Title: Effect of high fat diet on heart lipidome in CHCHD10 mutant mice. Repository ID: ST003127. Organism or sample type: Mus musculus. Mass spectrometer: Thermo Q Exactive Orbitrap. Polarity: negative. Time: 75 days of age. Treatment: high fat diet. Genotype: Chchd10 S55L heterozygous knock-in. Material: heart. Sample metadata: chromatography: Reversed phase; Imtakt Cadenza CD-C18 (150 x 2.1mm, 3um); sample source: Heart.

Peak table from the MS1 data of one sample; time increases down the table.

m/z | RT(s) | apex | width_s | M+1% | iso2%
877.5309 | 1219 | 4.9e4 | 11 | - | -
231.9317 | 1220 | 3.6e5 | 41 | - | -
835.6389 | 1220 | 2.1e5 | 9 | 38 | -
868.6093 | 1220 | 1.9e5 | 11 | 55 | 17
852.6560 | 1220 | 1.9e5 | 11 | 69 | 20
807.6173 | 1220 | 1.7e5 | 7 | 48 | 32
855.5485 | 1220 | 1.6e5 | 13 | 47 | -
633.8853 | 1220 | 1.4e5 | 26 | - | -
1277.7213 | 1220 | 1.2e5 | 14 | 69 | 31
632.8861 | 1220 | 1.1e5 | 28 | - | -
736.5668 | 1220 | 9.9e4 | 7 | 45 | -
906.5490 | 1220 | 9.1e4 | 12 | 56 | -
869.6795 | 1220 | 8.7e4 | 11 | 88 | -
601.8956 | 1220 | 7.5e4 | 12 | - | -
600.8971 | 1220 | 7.1e4 | 20 | - | -
979.6953 | 1220 | 6.9e4 | 6 | 83 | -
896.5794 | 1220 | 6.4e4 | 7 | 79 | -
1294.7074 | 1220 | 5.5e4 | 9 | - | -
970.6035 | 1220 | 5.1e4 | 16 | - | -
604.8897 | 1220 | 5.0e4 | 16 | - | -
755.5805 | 1221 | 2.0e5 | 12 | 23 | -
265.1481 | 1221 | 1.3e5 | 27 | - | -
842.6309 | 1221 | 1.2e5 | 8 | - | -
808.5878 | 1222 | 3.2e5 | 11 | - | -
872.6410 | 1222 | 2.8e5 | 14 | 45 | -
894.6621 | 1222 | 1.8e5 | 14 | 57 | -
1551.2268 | 1222 | 9.6e4 | 8 | 115 | 73
1574.1478 | 1222 | 7.3e4 | 8 | - | -
1575.2267 | 1222 | 4.8e4 | 5 | - | -
1550.1497 | 1223 | 7.7e4 | 8 | - | -
1572.1313 | 1223 | 6.5e4 | 8 | 83 | -
955.5402 | 1223 | 6.0e4 | 7 | - | -
877.5574 | 1223 | 5.5e4 | 8 | - | -
841.5724 | 1224 | 4.0e5 | 9 | 43 | -
1558.1583 | 1224 | 3.3e5 | 8 | 112 | 49
887.5550 | 1224 | 2.7e5 | 12 | 66 | -
1582.1560 | 1224 | 2.5e5 | 8 | 100 | 47
740.5608 | 1224 | 1.9e5 | 9 | 36 | -
826.6423 | 1224 | 1.6e5 | 12 | 59 | 14
1577.2371 | 1224 | 1.2e5 | 9 | 96 | 51
1566.1824 | 1224 | 8.1e4 | 11 | 100 | 49
1548.1310 | 1224 | 6.2e4 | 9 | 66 | -
767.5795 | 1224 | 6.0e4 | 11 | - | -
914.5516 | 1226 | 4.4e5 | 13 | 57 | -
862.5366 | 1226 | 2.2e5 | 8 | - | -
938.5513 | 1226 | 1.7e5 | 13 | 64 | -
1580.1376 | 1226 | 1.1e5 | 9 | 87 | -
783.6367 | 1226 | 9.4e4 | 9 | 65 | -
965.5105 | 1226 | 8.0e4 | 11 | 78 | -
965.6605 | 1226 | 6.7e4 | 9 | 89 | -
1277.8486 | 1226 | 6.2e4 | 9 | 64 | -
892.5614 | 1226 | 5.8e4 | 11 | - | -
1006.5384 | 1226 | 5.8e4 | 9 | - | -
911.6519 | 1227 | 4.3e5 | 22 | 51 | 15
836.5378 | 1227 | 2.8e5 | 15 | 54 | -
1236.7523 | 1227 | 2.2e5 | 22 | - | -
908.5332 | 1227 | 1.5e5 | 11 | 47 | -
982.5394 | 1227 | 1.2e5 | 12 | 63 | -
930.5264 | 1227 | 9.4e4 | 10 | - | -
876.5505 | 1227 | 9.4e4 | 9 | - | -
979.6363 | 1227 | 9.2e4 | 15 | 51 | -
904.5230 | 1227 | 8.1e4 | 12 | 59 | -
926.5083 | 1227 | 5.3e4 | 9 | - | -
1000.5266 | 1227 | 5.2e4 | 9 | - | -
1303.7361 | 1227 | 5.2e4 | 19 | - | -
868.6451 | 1228 | 4.0e5 | 9 | - | -
1344.1195 | 1228 | 2.8e5 | 7 | 100 | 52
819.6312 | 1228 | 2.6e5 | 8 | - | -
1239.7817 | 1228 | 1.8e5 | 14 | 66 | 28
809.5981 | 1228 | 1.8e5 | 13 | 40 | -
931.5416 | 1228 | 1.6e5 | 10 | 62 | -
860.5971 | 1228 | 1.4e5 | 9 | 52 | -
1368.1194 | 1228 | 1.0e5 | 7 | 99 | -
879.5281 | 1228 | 7.0e4 | 6 | - | -
889.5641 | 1228 | 6.6e4 | 8 | - | -
1263.7756 | 1228 | 4.8e4 | 10 | - | -
934.6568 | 1229 | 7.5e4 | 8 | 76 | -
976.5226 | 1229 | 6.7e4 | 11 | 59 | -
638.5369 | 1229 | 5.1e4 | 7 | - | -
705.4648 | 1229 | 5.1e4 | 6 | - | -
724.5197 | 1230 | 3.3e5 | 12 | 59 | -
890.7276 | 1230 | 1.2e5 | 12 | 78 | -
699.4298 | 1230 | 9.6e4 | 9 | 47 | 46
727.3754 | 1230 | 9.2e4 | 9 | - | -
654.5711 | 1230 | 9.2e4 | 5 | - | -
904.7450 | 1230 | 8.5e4 | 9 | 54 | -
999.5277 | 1230 | 7.3e4 | 10 | - | -
610.1411 | 1230 | 5.2e4 | 6 | - | -
709.4590 | 1231 | 2.2e5 | 9 | 48 | -
689.4016 | 1231 | 2.0e5 | 9 | 47 | 54
751.6219 | 1231 | 1.8e5 | 10 | 48 | -
876.7160 | 1231 | 1.3e5 | 10 | 66 | 14
736.5670 | 1231 | 1.1e5 | 9 | - | -
858.7197 | 1231 | 8.5e4 | 9 | 52 | -
662.5142 | 1231 | 6.8e4 | 7 | - | -
830.6909 | 1231 | 5.0e4 | 5 | - | -
1166.0565 | 1231 | 4.8e4 | 6 | - | -
595.5436 | 1233 | 1.3e5 | 10 | - | -
1201.7662 | 1233 | 9.0e4 | 16 | 102 | 33
1347.1359 | 1233 | 8.2e4 | 12 | - | -
